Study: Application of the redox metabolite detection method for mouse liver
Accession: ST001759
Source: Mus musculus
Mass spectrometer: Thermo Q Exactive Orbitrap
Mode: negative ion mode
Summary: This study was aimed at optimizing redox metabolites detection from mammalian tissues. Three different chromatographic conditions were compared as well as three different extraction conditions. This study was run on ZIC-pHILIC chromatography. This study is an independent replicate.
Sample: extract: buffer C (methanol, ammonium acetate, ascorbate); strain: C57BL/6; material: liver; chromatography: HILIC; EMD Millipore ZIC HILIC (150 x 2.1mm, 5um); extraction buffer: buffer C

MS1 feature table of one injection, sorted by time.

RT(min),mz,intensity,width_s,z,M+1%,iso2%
10.17,494.047,4.2e4,14,-,-,-
10.17,443.013,3.6e4,15,-,-,-
10.17,429.059,3.5e4,20,-,-,-
10.17,533.135,3.2e4,16,-,-,-
10.17,201.017,2.9e4,11,-,-,-
10.17,323.049,2.7e4,12,-,-,-
10.17,142.999,2.6e4,9,-,-,-
10.17,274.105,2.4e4,12,-,-,-
10.17,165.997,2.3e4,15,-,-,-
10.17,114.056,2.1e4,9,-,-,-
10.17,280.236,2.1e4,19,-,-,-
10.19,628.059,1.7e5,15,-,-,-
10.19,379.029,1.0e5,11,1,19,-
10.19,679.131,3.5e4,13,-,-,-
10.20,207.015,1.6e5,31,-,-,-
10.20,357.104,1.3e5,16,1,14,-
10.20,164.057,1.2e5,24,-,-,-
10.20,423.040,1.1e5,18,1,25,-
10.20,130.999,8.4e4,28,-,-,-
10.20,174.052,7.4e4,15,-,-,-
10.20,441.050,4.0e4,13,-,-,-
10.20,251.017,3.9e4,18,-,-,-
10.20,105.056,3.7e4,48,-,-,-
10.20,613.142,3.4e4,11,-,-,-
10.20,644.024,3.4e4,10,-,-,-
10.20,122.033,3.4e4,265,-,-,-
10.20,166.041,3.3e4,175,-,-,-
10.20,372.971,3.1e4,19,-,-,-
10.20,100.012,3.0e4,21,-,-,-
10.20,187.061,2.1e4,24,-,-,-
10.24,80.965,1.3e5,32,-,-,-
10.24,258.038,9.4e4,13,-,-,-
10.24,351.098,4.7e4,10,-,-,-
10.24,191.011,4.0e4,9,-,-,-
10.24,306.968,3.6e4,10,-,-,-
10.24,313.004,3.5e4,23,-,-,-
10.24,93.019,3.4e4,18,-,-,-
10.24,164.981,2.9e4,18,-,-,-
10.24,102.028,2.7e4,27,-,-,-
10.24,293.997,2.2e4,10,-,-,-
10.26,281.028,5.9e4,19,-,-,-
10.28,83.014,1.6e5,39,-,-,-
10.28,405.029,1.2e5,15,-,-,-
10.28,343.029,1.1e5,13,1,15,-
10.28,213.002,7.6e4,24,-,-,-
10.28,390.982,7.2e4,17,-,-,-
10.28,192.973,6.7e4,22,-,-,-
10.28,337.042,3.8e4,19,-,-,-
10.28,246.977,3.1e4,22,-,-,-
10.28,228.997,2.6e4,21,-,-,-
10.28,299.038,2.3e4,15,-,-,-
10.28,301.018,2.3e4,13,-,-,-
10.30,361.039,3.9e4,16,-,-,-
10.31,294.993,8.7e4,20,-,-,-
10.31,253.050,3.1e4,11,-,-,-
10.31,304.989,3.0e4,14,-,-,-
10.31,328.059,2.9e4,17,-,-,-
10.31,184.977,2.8e4,24,-,-,-
10.31,114.020,2.8e4,30,-,-,-
10.31,286.970,2.6e4,11,-,-,-
10.31,171.041,2.5e4,15,-,-,-
10.31,223.134,2.3e4,8,-,-,-
10.31,254.698,2.1e4,17,-,-,-
10.31,415.146,2.1e4,11,-,-,-
10.31,388.972,2.1e4,8,-,-,-
10.33,539.067,1.1e5,10,1,13,-
10.35,561.050,5.6e4,11,-,-,-
10.35,557.079,4.1e4,10,-,-,-
10.35,260.089,3.2e4,13,-,-,-
10.35,389.986,2.4e4,10,-,-,-
10.35,173.068,2.1e4,11,-,-,-
10.35,583.032,2.1e4,12,-,-,-
10.35,114.056,2.1e4,22,-,-,-
10.37,239.034,2.8e4,14,-,-,-
10.39,267.073,1.4e5,13,1,11,-
10.39,96.977,9.4e4,20,-,-,-
10.39,695.091,6.5e4,8,1,19,-
10.39,94.993,4.0e4,35,-,-,-
10.39,140.978,3.8e4,15,-,-,-
10.39,252.994,3.8e4,20,-,-,-
10.39,402.998,3.4e4,9,-,-,-
10.39,162.960,3.1e4,15,-,-,-
10.39,141.019,3.0e4,15,-,-,-
10.39,159.103,2.4e4,44,-,-,-
10.39,579.060,2.1e4,8,-,-,-
10.41,375.038,6.9e4,5,-,-,-
10.41,340.125,6.2e4,8,-,-,-
10.41,231.028,3.9e4,14,-,-,-
10.41,387.020,2.4e4,11,-,-,-
10.42,391.004,1.2e5,11,-,-,-
10.42,156.943,9.9e4,20,-,-,-
10.42,351.057,9.3e4,8,-,-,-
10.42,188.939,4.2e4,15,-,-,-
10.42,198.954,3.7e4,24,-,-,-
10.42,107.050,3.2e4,129,-,-,-
10.42,253.002,3.1e4,6,-,-,-
10.42,295.885,3.1e4,5,-,-,-
10.42,275.125,3.1e4,9,-,-,-
10.42,228.932,3.0e4,15,-,-,-
10.42,278.998,2.9e4,12,-,-,-
